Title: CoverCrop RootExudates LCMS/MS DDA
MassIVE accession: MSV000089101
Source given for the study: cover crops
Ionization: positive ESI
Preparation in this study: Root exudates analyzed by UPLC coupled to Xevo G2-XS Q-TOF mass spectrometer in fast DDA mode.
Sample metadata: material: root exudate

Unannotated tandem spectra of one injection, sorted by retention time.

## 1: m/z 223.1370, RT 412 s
91.057   17%
107.087   25%
109.099   17%
111.082   23%
119.084   16%
121.109   19%
194.101   40%
208.113   100%
209.116   36%
209.127   30%

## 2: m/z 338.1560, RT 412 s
125.077   4%
160.074   7%
197.122   19%
210.063   7%
210.072   7%
217.094   4%
225.091   100%
226.098   44%
256.107   7%
307.171   15%

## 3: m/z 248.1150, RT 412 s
111.043   11%
121.102   12%
123.080   13%
170.100   17%
170.110   9%
175.078   11%
190.067   12%
191.074   100%
192.083   12%
205.098   13%

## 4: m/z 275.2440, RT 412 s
70.064   17%
88.075   47%
89.081   24%
102.091   28%
103.099   12%
106.085   23%
106.094   12%
107.088   10%
231.256   14%
257.268   100%

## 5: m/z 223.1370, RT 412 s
95.086   36%
97.970   35%
105.072   37%
107.087   35%
194.104   53%
195.102   35%
208.106   41%
208.115   100%
209.116   62%
209.124   70%

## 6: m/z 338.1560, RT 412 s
184.129   18%
191.126   20%
197.130   29%
210.068   29%
225.087   82%
225.098   100%
226.098   31%
256.113   32%
306.172   25%
307.159   18%

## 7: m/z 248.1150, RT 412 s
111.045   30%
123.080   17%
123.085   29%
149.126   13%
169.091   16%
190.073   22%
191.079   100%
192.081   18%
205.093   30%
219.105   13%

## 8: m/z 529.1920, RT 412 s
160.077   1%
163.077   1%
244.100   100%
245.104   12%

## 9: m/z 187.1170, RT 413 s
128.062   10%
130.078   12%
142.076   15%
142.084   12%
143.089   18%
145.100   13%
157.101   100%
158.104   10%
158.115   8%
172.127   29%

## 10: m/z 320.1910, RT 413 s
93.069   11%
103.059   11%
120.081   43%
130.065   15%
175.074   13%
256.205   49%
258.104   34%
274.218   100%
275.230   16%
302.247   20%

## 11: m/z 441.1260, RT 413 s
149.024   61%
161.094   33%
207.062   30%
313.160   43%
337.022   61%
396.111   38%
396.126   100%
397.129   31%
411.145   68%
423.278   29%

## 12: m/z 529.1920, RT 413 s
160.073   1%
163.089   2%
244.100   100%
245.106   17%
511.256   1%
